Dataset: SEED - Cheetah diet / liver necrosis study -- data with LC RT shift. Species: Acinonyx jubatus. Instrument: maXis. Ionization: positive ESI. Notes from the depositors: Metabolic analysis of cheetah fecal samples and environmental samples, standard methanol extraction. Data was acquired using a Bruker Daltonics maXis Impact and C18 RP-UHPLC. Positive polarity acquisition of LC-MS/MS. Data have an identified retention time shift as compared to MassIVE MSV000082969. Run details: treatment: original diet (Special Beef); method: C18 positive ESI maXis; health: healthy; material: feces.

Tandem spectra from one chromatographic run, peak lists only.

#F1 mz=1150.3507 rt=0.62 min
BEGIN PEAKS
442.144(0.03)
441.150(0.03)
407.109(0.03)
406.109(0.08)
397.154(0.04)
394.049(0.03)
386.118(0.09)
385.127(0.25)
384.123(0.85)
369.098(0.04)
368.101(0.17)
367.097(0.78)
367.052(0.04)
362.110(0.04)
340.134(0.11)
325.105(0.06)
324.110(0.15)
323.107(1.00)
321.090(0.03)
235.069(0.03)
229.064(0.05)
225.085(0.05)
204.088(0.05)
189.070(0.10)
168.068(0.05)
166.085(0.03)
162.039(0.03)
160.044(0.07)
END PEAKS

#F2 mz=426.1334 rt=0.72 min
BEGIN PEAKS
350.084(0.05)
349.084(0.24)
332.083(0.06)
331.069(0.09)
325.103(0.07)
324.108(0.11)
323.107(0.53)
305.096(0.12)
303.080(0.04)
285.069(0.04)
278.089(0.04)
277.106(0.04)
255.042(0.10)
243.045(0.16)
225.123(0.04)
215.138(0.04)
190.076(0.10)
189.069(1.00)
187.054(0.05)
162.053(0.07)
161.044(0.04)
160.044(0.66)
143.063(0.05)
129.103(0.04)
128.058(0.04)
126.037(0.04)
114.037(0.05)
107.051(0.18)
END PEAKS

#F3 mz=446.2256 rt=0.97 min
BEGIN PEAKS
333.138(0.08)
317.184(0.05)
317.083(0.05)
276.119(0.07)
268.076(0.13)
245.135(0.09)
216.104(0.13)
214.157(0.05)
187.109(0.11)
187.071(0.11)
182.044(0.08)
181.043(1.00)
173.054(0.06)
171.112(0.12)
168.073(0.07)
160.044(0.05)
159.079(0.15)
157.096(0.08)
148.063(0.05)
147.077(0.07)
143.118(0.10)
97.027(0.06)
86.098(0.13)
END PEAKS

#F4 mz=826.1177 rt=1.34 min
BEGIN PEAKS
623.031(0.13)
622.028(1.00)
205.097(0.11)
189.074(0.05)
188.071(0.33)
146.059(0.03)
END PEAKS

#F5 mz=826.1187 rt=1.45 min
BEGIN PEAKS
623.031(0.14)
622.030(1.00)
205.097(0.12)
189.074(0.04)
188.071(0.33)
146.061(0.03)
END PEAKS

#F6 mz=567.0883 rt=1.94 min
BEGIN PEAKS
472.103(0.04)
471.107(0.05)
470.100(0.12)
424.104(0.06)
351.093(0.04)
349.087(0.27)
338.085(0.05)
332.057(0.06)
311.068(0.37)
294.051(0.08)
293.060(0.14)
283.073(0.08)
275.066(0.07)
248.039(0.05)
226.118(0.04)
217.060(0.06)
190.050(0.12)
189.067(0.05)
177.034(0.07)
171.023(0.06)
162.054(0.13)
161.047(0.10)
160.044(1.00)
160.006(0.07)
136.074(0.06)
134.060(0.05)
122.028(0.06)
107.048(0.05)
END PEAKS

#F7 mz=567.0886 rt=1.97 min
BEGIN PEAKS
470.109(0.09)
376.064(0.05)
350.085(0.14)
349.086(0.47)
332.061(0.06)
328.097(0.05)
321.096(0.05)
321.057(0.04)
312.070(0.07)
311.067(0.29)
294.044(0.19)
293.059(0.18)
283.074(0.12)
275.065(0.04)
265.064(0.07)
255.046(0.06)
254.050(0.04)
190.051(0.11)
177.033(0.07)
171.023(0.06)
163.056(0.05)
162.055(0.18)
161.045(0.05)
160.043(1.00)
160.010(0.05)
132.012(0.07)
122.028(0.15)
114.036(0.09)
END PEAKS

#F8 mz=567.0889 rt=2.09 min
BEGIN PEAKS
487.130(0.03)
470.105(0.12)
424.104(0.04)
350.089(0.07)
349.086(0.43)
338.084(0.04)
332.059(0.07)
328.100(0.03)
321.054(0.07)
312.071(0.03)
311.068(0.24)
294.045(0.10)
293.059(0.20)
283.076(0.07)
265.061(0.05)
255.045(0.05)
217.061(0.04)
217.027(0.04)
191.082(0.03)
190.051(0.08)
171.022(0.03)
162.055(0.12)
161.047(0.08)
160.043(1.00)
160.012(0.03)
134.061(0.05)
122.027(0.09)
114.037(0.08)
END PEAKS

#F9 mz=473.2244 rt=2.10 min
BEGIN PEAKS
323.147(0.03)
322.141(0.08)
294.144(0.10)
241.083(0.02)
232.145(0.03)
224.076(0.11)
223.071(1.00)
213.086(0.04)
196.080(0.04)
195.077(0.58)
187.106(0.02)
166.050(0.04)
122.060(0.03)
116.071(0.12)
END PEAKS

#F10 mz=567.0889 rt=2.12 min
BEGIN PEAKS
471.105(0.03)
470.108(0.09)
424.095(0.04)
350.088(0.05)
349.086(0.35)
338.080(0.05)
328.097(0.04)
321.053(0.04)
312.068(0.04)
311.070(0.20)
295.043(0.03)
294.043(0.12)
293.060(0.15)
283.075(0.07)
275.064(0.05)
255.043(0.04)
248.038(0.04)
217.060(0.05)
217.030(0.03)
190.051(0.07)
189.070(0.04)
177.032(0.05)
162.055(0.13)
161.046(0.06)
160.043(1.00)
132.011(0.03)
122.027(0.09)
114.039(0.07)
END PEAKS

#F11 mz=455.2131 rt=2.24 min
BEGIN PEAKS
322.138(0.04)
294.145(0.07)
245.149(0.02)
235.107(0.05)
232.144(0.03)
225.081(0.02)
224.076(0.15)
223.072(1.00)
213.088(0.04)
196.080(0.05)
195.077(0.70)
189.090(0.02)
179.080(0.02)
173.054(0.03)
166.088(0.06)
161.067(0.02)
160.042(0.03)
133.080(0.02)
127.051(0.03)
122.061(0.04)
120.082(0.05)
120.045(0.03)
116.072(0.10)
END PEAKS

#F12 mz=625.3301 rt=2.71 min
BEGIN PEAKS
623.032(0.27)
622.029(1.00)
558.016(0.04)
541.005(0.03)
540.007(0.12)
477.989(0.04)
475.995(0.03)
455.988(0.03)
415.973(0.03)
393.971(0.03)
369.213(0.02)
331.954(0.02)
254.150(0.03)
155.081(0.03)
END PEAKS

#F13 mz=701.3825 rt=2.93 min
BEGIN PEAKS
626.334(0.13)
589.350(0.14)
571.326(0.53)
498.294(0.26)
490.265(0.23)
489.230(0.15)
473.264(0.25)
472.256(0.91)
471.256(0.19)
445.266(0.19)
444.261(0.91)
399.226(0.55)
385.209(0.26)
373.186(1.00)
371.228(0.15)
345.195(0.26)
328.186(0.52)
323.106(0.14)
300.155(0.15)
286.139(0.39)
258.146(0.20)
213.162(0.27)
204.097(0.38)
187.072(0.24)
186.085(0.17)
185.165(0.19)
160.042(0.26)
72.083(0.13)
END PEAKS

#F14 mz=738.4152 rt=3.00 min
BEGIN PEAKS
738.414(0.13)
528.263(0.04)
527.265(0.29)
526.262(1.00)
437.212(0.07)
429.211(0.03)
381.194(0.03)
380.193(0.12)
377.148(0.05)
373.193(0.02)
372.188(0.09)
352.199(0.05)
340.165(0.02)
316.171(0.03)
315.167(0.13)
309.156(0.04)
283.140(0.06)
226.119(0.05)
212.104(0.09)
185.166(0.02)
169.098(0.03)
155.081(0.04)
END PEAKS

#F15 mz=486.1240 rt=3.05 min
BEGIN PEAKS
402.078(0.02)
351.086(0.04)
350.087(0.11)
349.086(0.48)
332.062(0.06)
331.073(0.08)
321.089(0.02)
309.054(0.07)
303.081(0.05)
275.074(0.02)
255.044(0.13)
243.043(0.08)
234.022(0.02)
217.061(0.15)
215.049(0.02)
209.038(0.03)
189.067(0.04)
187.054(0.06)
177.034(0.02)
162.054(0.10)
161.072(0.02)
161.046(0.08)
160.043(1.00)
142.032(0.03)
134.061(0.05)
133.030(0.02)
114.037(0.30)
107.049(0.06)
END PEAKS

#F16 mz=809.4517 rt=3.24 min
BEGIN PEAKS
809.450(0.28)
641.354(0.04)
640.350(0.18)
639.347(0.42)
625.331(0.05)
528.267(0.06)
527.264(0.24)
526.264(0.93)
500.283(0.04)
482.281(0.08)
481.276(0.23)
453.283(0.05)
437.218(0.06)
382.209(0.13)
380.195(0.10)
372.189(0.08)
330.185(0.14)
329.182(1.00)
315.167(0.11)
312.174(0.08)
311.172(0.40)
283.177(0.27)
283.141(0.07)
229.129(0.07)
212.103(0.25)
185.129(0.04)
173.091(0.04)
155.082(0.09)
END PEAKS

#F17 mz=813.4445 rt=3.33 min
BEGIN PEAKS
813.445(0.49)
598.339(0.34)
597.335(1.00)
580.328(0.24)
579.325(0.75)
570.344(0.29)
569.341(0.81)
498.269(0.17)
495.293(0.14)
484.253(0.23)
480.259(0.10)
470.274(0.09)
466.242(0.21)
456.258(0.15)
441.246(0.09)
438.273(0.21)
413.253(0.09)
410.276(0.10)
396.225(0.09)
385.183(0.09)
384.224(0.15)
370.209(0.20)
356.230(0.16)
342.214(0.28)
339.204(0.21)
325.189(0.10)
271.141(0.33)
217.118(0.62)
END PEAKS

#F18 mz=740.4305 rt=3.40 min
BEGIN PEAKS
740.427(0.81)
594.361(0.21)
570.324(0.21)
566.366(0.18)
481.278(0.51)
453.283(0.43)
428.250(0.15)
414.234(0.25)
412.255(0.25)
384.264(0.17)
368.194(0.29)
340.199(0.23)
330.186(0.21)
329.182(1.00)
313.188(0.36)
311.172(0.39)
285.193(0.26)
283.178(0.27)
254.151(0.20)
229.131(0.14)
228.135(0.15)
226.120(0.26)
214.119(0.23)
212.104(0.25)
173.092(0.17)
157.098(0.14)
155.081(0.28)
129.102(0.20)
END PEAKS

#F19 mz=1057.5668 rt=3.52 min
BEGIN PEAKS
1057.568(0.65)
912.499(0.06)
911.498(0.11)
796.441(0.20)
795.436(0.50)
688.392(0.05)
687.396(0.19)
686.386(0.51)
658.392(0.11)
587.324(0.06)
573.303(0.12)
523.322(0.08)
486.278(0.06)
485.274(0.26)
425.258(0.08)
424.257(0.26)
396.261(0.07)
373.191(0.21)
372.189(1.00)
335.022(0.07)
312.176(0.05)
311.172(0.23)
283.175(0.07)
255.066(0.09)
226.118(0.05)
212.103(0.07)
189.087(0.05)
173.094(0.07)
END PEAKS

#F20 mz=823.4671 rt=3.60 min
BEGIN PEAKS
823.466(0.28)
749.441(0.04)
748.437(0.05)
583.327(0.19)
582.325(0.53)
507.289(0.05)
496.296(0.15)
495.293(0.52)
468.305(0.05)
467.299(0.17)
396.227(0.07)
383.211(0.09)
382.209(0.29)
354.213(0.06)
330.188(0.21)
329.183(1.00)
311.171(0.05)
285.076(0.08)
255.155(0.05)
254.150(0.32)
242.150(0.05)
226.157(0.14)
226.119(0.04)
189.087(0.12)
173.094(0.11)
172.107(0.11)
155.082(0.22)
70.067(0.04)
END PEAKS

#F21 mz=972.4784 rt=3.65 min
BEGIN PEAKS
972.479(0.95)
970.531(0.09)
969.551(0.10)
968.555(0.09)
816.389(0.18)
782.418(0.12)
643.367(0.06)
642.367(0.17)
641.362(0.08)
584.318(0.06)
516.265(0.08)
515.260(0.20)
487.272(0.11)
459.224(0.17)
458.227(1.00)
416.197(0.07)
415.193(0.08)
388.197(0.08)
339.206(0.06)
325.186(0.10)
268.166(0.10)
226.120(0.08)
217.122(0.07)
189.088(0.24)
187.110(0.05)
173.091(0.21)
155.082(0.07)
147.077(0.10)
END PEAKS

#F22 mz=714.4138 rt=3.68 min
BEGIN PEAKS
714.414(0.91)
584.325(0.27)
583.318(0.89)
565.311(0.57)
555.325(0.49)
484.254(0.45)
466.241(0.36)
456.259(0.28)
427.269(0.29)
427.231(0.25)
399.238(0.28)
384.222(0.42)
371.167(0.28)
370.210(0.55)
342.214(1.00)
328.196(0.25)
325.188(0.35)
311.171(0.29)
299.171(0.29)
285.155(0.25)
268.167(0.40)
257.126(0.79)
228.135(0.29)
214.119(0.29)
200.103(0.32)
197.128(0.31)
173.091(0.32)
155.083(0.26)
END PEAKS

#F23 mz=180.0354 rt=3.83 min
BEGIN PEAKS
180.035(0.12)
166.014(0.04)
165.012(1.00)
139.012(0.03)
138.021(0.03)
137.017(0.66)
93.044(0.05)
72.081(0.07)
END PEAKS

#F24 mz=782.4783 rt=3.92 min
BEGIN PEAKS
782.477(1.00)
764.466(0.08)
652.386(0.15)
651.382(0.33)
633.371(0.09)
623.389(0.17)
612.368(0.09)
552.319(0.08)
538.298(0.10)
534.309(0.08)
500.288(0.10)
499.289(0.36)
481.280(0.14)
453.284(0.09)
443.268(0.14)
442.267(0.49)
382.210(0.07)
368.194(0.34)
341.211(0.06)
340.199(0.23)
311.172(0.21)
283.178(0.20)
269.125(0.10)
229.127(0.07)
212.106(0.19)
189.087(0.06)
173.093(0.07)
155.081(0.07)
END PEAKS

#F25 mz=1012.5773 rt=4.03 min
BEGIN PEAKS
1012.579(1.00)
994.574(0.05)
842.472(0.06)
824.468(0.06)
768.443(0.06)
767.440(0.14)
749.431(0.09)
739.447(0.04)
668.366(0.04)
650.366(0.05)
629.362(0.13)
612.358(0.03)
611.352(0.11)
593.343(0.10)
584.361(0.03)
583.359(0.07)
572.339(0.05)
515.317(0.05)
498.267(0.06)
441.247(0.05)
413.254(0.05)
384.225(0.13)
356.229(0.10)
299.214(0.03)
285.157(0.06)
213.125(0.03)
189.086(0.03)
173.092(0.04)
END PEAKS

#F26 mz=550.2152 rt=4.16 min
BEGIN PEAKS
550.214(1.00)
548.332(0.06)
548.299(0.05)
537.247(0.09)
536.237(0.26)
535.252(0.04)
534.252(0.09)
532.196(0.10)
519.236(0.11)
518.223(0.19)
516.252(0.05)
500.229(0.06)
499.242(0.08)
478.266(0.04)
460.249(0.09)
458.231(0.06)
427.244(0.05)
411.245(0.08)
410.242(0.07)
409.236(0.17)
393.237(0.04)
391.232(0.06)
335.237(0.11)
299.141(0.12)
227.144(0.05)
208.060(0.05)
148.005(0.15)
121.102(0.05)
END PEAKS

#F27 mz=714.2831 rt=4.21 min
BEGIN PEAKS
714.283(1.00)
700.322(0.01)
699.323(0.03)
698.318(0.09)
573.304(0.02)
554.238(0.01)
553.235(0.03)
552.231(0.07)
537.269(0.02)
536.268(0.05)
534.226(0.01)
522.224(0.01)
520.224(0.01)
518.253(0.01)
411.252(0.02)
END PEAKS

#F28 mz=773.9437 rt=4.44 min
BEGIN PEAKS
516.298(0.04)
499.291(0.04)
498.289(0.12)
482.279(0.03)
481.281(0.08)
480.278(0.26)
464.269(0.09)
463.271(0.31)
462.268(1.00)
338.257(0.07)
337.253(0.25)
319.243(0.06)
227.144(0.03)
208.064(0.03)
126.022(0.04)
END PEAKS

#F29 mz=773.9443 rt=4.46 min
BEGIN PEAKS
516.299(0.03)
499.292(0.04)
498.289(0.12)
482.280(0.03)
481.282(0.08)
480.278(0.26)
464.269(0.09)
463.271(0.31)
462.268(1.00)
338.257(0.07)
337.254(0.26)
319.243(0.06)
227.144(0.03)
208.065(0.03)
126.022(0.04)
END PEAKS

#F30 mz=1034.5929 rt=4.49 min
BEGIN PEAKS
1032.593(0.05)
1031.591(0.07)
517.303(0.04)
516.299(0.11)
500.290(0.03)
499.292(0.10)
498.289(0.30)
482.280(0.04)
481.282(0.14)
480.279(0.45)
464.269(0.09)
463.272(0.30)
462.268(1.00)
338.257(0.04)
337.254(0.14)
319.243(0.02)
END PEAKS

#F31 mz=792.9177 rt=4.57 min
BEGIN PEAKS
560.265(0.10)
555.253(0.05)
554.246(0.16)
539.284(0.07)
538.281(0.25)
536.234(0.05)
520.271(0.13)
519.226(0.04)
518.224(0.09)
502.258(0.12)
502.205(0.03)
501.220(0.10)
500.215(0.33)
498.289(0.10)
484.250(0.05)
481.281(0.05)
480.278(0.22)
464.268(0.10)
463.272(0.29)
462.268(1.00)
413.267(0.04)
395.255(0.04)
338.256(0.10)
337.253(0.24)
319.243(0.06)
227.143(0.04)
208.065(0.03)
126.022(0.06)
END PEAKS

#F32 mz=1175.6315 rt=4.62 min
BEGIN PEAKS
1013.577(0.02)
683.320(0.02)
682.325(0.04)
660.341(0.04)
516.299(0.04)
500.290(0.06)
499.292(0.15)
498.289(0.54)
482.280(0.04)
481.281(0.16)
480.278(0.44)
464.269(0.09)
463.270(0.27)
462.268(1.00)
337.253(0.03)
END PEAKS

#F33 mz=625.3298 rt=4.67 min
BEGIN PEAKS
625.330(0.04)
623.032(0.27)
622.029(1.00)
558.017(0.04)
541.010(0.03)
540.007(0.14)
477.990(0.05)
475.994(0.04)
455.988(0.03)
413.978(0.02)
393.972(0.03)
END PEAKS

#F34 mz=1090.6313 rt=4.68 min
BEGIN PEAKS
1065.623(0.15)
1064.606(0.31)
918.538(0.19)
863.500(0.16)
863.008(0.14)
805.456(0.26)
797.457(0.16)
709.400(0.19)
708.405(0.28)
637.368(0.23)
627.346(0.35)
570.323(0.22)
538.299(0.16)
510.309(0.21)
509.309(0.65)
482.280(0.28)
481.277(0.72)
453.282(0.25)
411.243(0.21)
410.240(0.99)
382.246(0.41)
368.192(0.19)
311.172(1.00)
283.178(0.23)
260.161(0.17)
254.151(0.42)
226.155(0.41)
155.082(0.25)
END PEAKS

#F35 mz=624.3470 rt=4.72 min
BEGIN PEAKS
622.029(1.00)
558.018(0.04)
540.007(0.13)
477.991(0.04)
475.995(0.03)
455.989(0.02)
429.301(0.03)
411.291(0.03)
393.969(0.02)
393.280(0.03)
END PEAKS

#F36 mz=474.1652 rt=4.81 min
BEGIN PEAKS
385.113(0.07)
361.108(0.21)
357.110(0.08)
356.101(0.25)
355.098(0.84)
344.101(0.09)
343.097(0.60)
341.155(0.07)
338.094(0.08)
337.084(0.67)
329.152(0.09)
329.121(0.06)
326.090(0.07)
325.089(0.35)
307.076(0.05)
300.143(0.14)
299.139(1.00)
299.096(0.06)
287.141(0.12)
285.132(0.06)
269.130(0.10)
167.146(0.05)
165.091(0.14)
145.101(0.07)
141.018(0.06)
128.049(0.05)
127.037(0.07)
126.023(0.10)
END PEAKS

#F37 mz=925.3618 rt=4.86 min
BEGIN PEAKS
923.011(0.04)
922.009(0.17)
761.304(0.02)
585.271(0.03)
477.179(0.04)
476.176(0.18)
475.171(0.72)
462.194(0.07)
461.192(0.26)
457.161(0.02)
443.184(0.03)
300.143(0.18)
299.140(1.00)
287.138(0.02)
END PEAKS

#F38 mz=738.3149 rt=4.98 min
BEGIN PEAKS
738.321(1.00)
722.356(0.05)
578.262(0.05)
577.266(0.15)
576.268(0.28)
560.297(0.06)
558.250(0.09)
544.279(0.05)
542.288(0.07)
538.245(0.11)
518.207(0.05)
466.295(0.04)
464.285(0.14)
299.140(0.06)
148.003(0.06)
END PEAKS

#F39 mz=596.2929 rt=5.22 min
BEGIN PEAKS
596.291(1.00)
594.275(0.14)
581.288(0.02)
580.277(0.02)
579.286(0.04)
578.288(0.08)
577.255(0.01)
576.273(0.04)
561.245(0.01)
544.348(0.01)
540.278(0.01)
462.103(0.01)
433.325(0.03)
431.317(0.02)
427.186(0.01)
416.320(0.01)
415.324(0.01)
413.304(0.01)
395.298(0.03)
383.290(0.01)
299.139(0.08)
250.116(0.01)
END PEAKS

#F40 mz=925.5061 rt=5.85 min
BEGIN PEAKS
923.009(0.22)
922.013(0.80)
599.394(0.10)
581.382(0.04)
568.405(0.05)
567.408(0.05)
424.366(0.40)
423.364(1.00)
406.357(0.09)
405.352(0.28)
380.274(0.04)
365.319(0.05)
217.195(0.16)
215.180(0.06)
205.196(0.05)
205.159(0.06)
203.177(0.06)
201.163(0.14)
191.182(0.05)
189.166(0.11)
177.163(0.11)
163.150(0.06)
163.059(0.06)
159.027(0.05)
149.134(0.06)
145.049(0.27)
141.019(0.17)
127.040(0.12)
END PEAKS

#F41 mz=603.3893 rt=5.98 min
BEGIN PEAKS
603.392(0.19)
601.368(0.14)
558.011(0.06)
427.352(0.15)
325.128(0.05)
313.155(0.09)
205.121(0.08)
191.110(0.07)
169.097(0.07)
166.098(0.16)
165.092(1.00)
151.074(0.30)
END PEAKS

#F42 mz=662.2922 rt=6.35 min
BEGIN PEAKS
662.288(0.18)
529.242(0.06)
487.375(0.06)
457.202(0.13)
455.182(0.14)
425.171(0.05)
402.301(0.08)
349.080(0.06)
341.151(0.08)
340.147(0.06)
331.129(0.05)
329.150(0.06)
323.108(0.08)
315.147(0.07)
314.157(0.18)
313.155(1.00)
300.146(0.09)
271.110(0.08)
255.115(0.12)
237.110(0.05)
235.077(0.07)
205.102(0.06)
191.084(0.06)
190.086(0.09)
189.069(0.07)
174.059(0.15)
136.074(0.06)
122.061(0.08)
END PEAKS

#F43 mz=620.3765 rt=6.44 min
BEGIN PEAKS
559.024(0.04)
558.017(0.25)
541.008(0.11)
540.006(1.00)
478.978(0.03)
477.990(0.39)
475.995(0.22)
457.985(0.05)
455.988(0.21)
415.975(0.12)
413.977(0.12)
402.302(0.04)
393.971(0.23)
373.962(0.04)
353.956(0.06)
351.963(0.11)
333.949(0.05)
331.955(0.14)
323.106(0.04)
292.926(0.04)
291.941(0.04)
290.926(0.04)
289.945(0.07)
287.950(0.04)
269.936(0.06)
191.084(0.04)
174.059(0.06)
122.060(0.03)
END PEAKS

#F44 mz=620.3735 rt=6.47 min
BEGIN PEAKS
602.014(0.03)
559.017(0.04)
558.019(0.27)
541.012(0.08)
540.006(1.00)
478.987(0.05)
477.990(0.37)
476.994(0.04)
475.994(0.19)
457.981(0.05)
455.991(0.18)
415.974(0.11)
413.975(0.15)
395.967(0.04)
394.975(0.03)
393.971(0.21)
373.962(0.05)
353.956(0.04)
351.961(0.07)
333.948(0.03)
331.955(0.11)
291.942(0.05)
289.946(0.09)
274.930(0.03)
269.934(0.03)
267.945(0.04)
174.059(0.04)
125.994(0.04)
END PEAKS

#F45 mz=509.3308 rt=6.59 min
BEGIN PEAKS
456.961(0.05)
337.276(0.12)
285.081(0.27)
246.057(0.09)
245.048(1.00)
205.121(0.35)
200.073(0.05)
188.112(0.06)
187.115(0.06)
165.092(0.66)
164.089(0.06)
159.116(0.05)
151.102(0.06)
136.077(0.07)
109.100(0.06)
81.072(0.06)
END PEAKS

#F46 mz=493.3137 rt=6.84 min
BEGIN PEAKS
493.314(1.00)
395.166(0.08)
355.213(0.11)
337.210(0.07)
END PEAKS

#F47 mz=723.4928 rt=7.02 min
BEGIN PEAKS
723.489(1.00)
133.084(0.06)
102.065(0.03)
END PEAKS

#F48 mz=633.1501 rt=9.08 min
BEGIN PEAKS
633.150(1.00)
631.475(0.02)
373.100(0.02)
361.030(0.03)
360.029(0.02)
358.068(0.03)
357.069(0.11)
356.070(0.03)
355.070(0.05)
300.062(0.05)
285.011(0.04)
281.057(0.02)
224.062(0.05)
223.067(0.04)
193.084(0.04)
158.965(0.02)
END PEAKS

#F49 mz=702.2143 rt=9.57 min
BEGIN PEAKS
429.088(0.23)
371.096(0.24)
361.029(0.11)
359.028(0.31)
357.068(0.20)
356.067(0.33)
355.071(1.00)
341.014(0.14)
299.063(0.40)
297.080(0.11)
285.015(0.21)
281.051(0.39)
266.998(0.25)
225.044(0.24)
224.064(0.21)
223.062(0.37)
184.885(0.12)
149.046(0.17)
132.988(0.14)
82.946(0.11)
END PEAKS

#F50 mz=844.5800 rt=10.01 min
BEGIN PEAKS
844.584(1.00)
235.132(0.05)
233.029(0.06)
216.933(0.06)
137.054(0.05)
123.044(0.05)
END PEAKS

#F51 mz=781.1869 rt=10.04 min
BEGIN PEAKS
781.188(1.00)
457.094(0.02)
447.117(0.03)
446.714(0.02)
431.086(0.03)
430.095(0.02)
373.107(0.03)
371.101(0.03)
361.034(0.03)
360.025(0.02)
358.066(0.03)
357.066(0.10)
356.068(0.05)
355.070(0.05)
343.019(0.02)
341.020(0.04)
301.061(0.04)
299.067(0.03)
286.010(0.02)
285.811(0.02)
285.010(0.02)
225.059(0.03)
181.086(0.03)
123.042(0.03)
END PEAKS
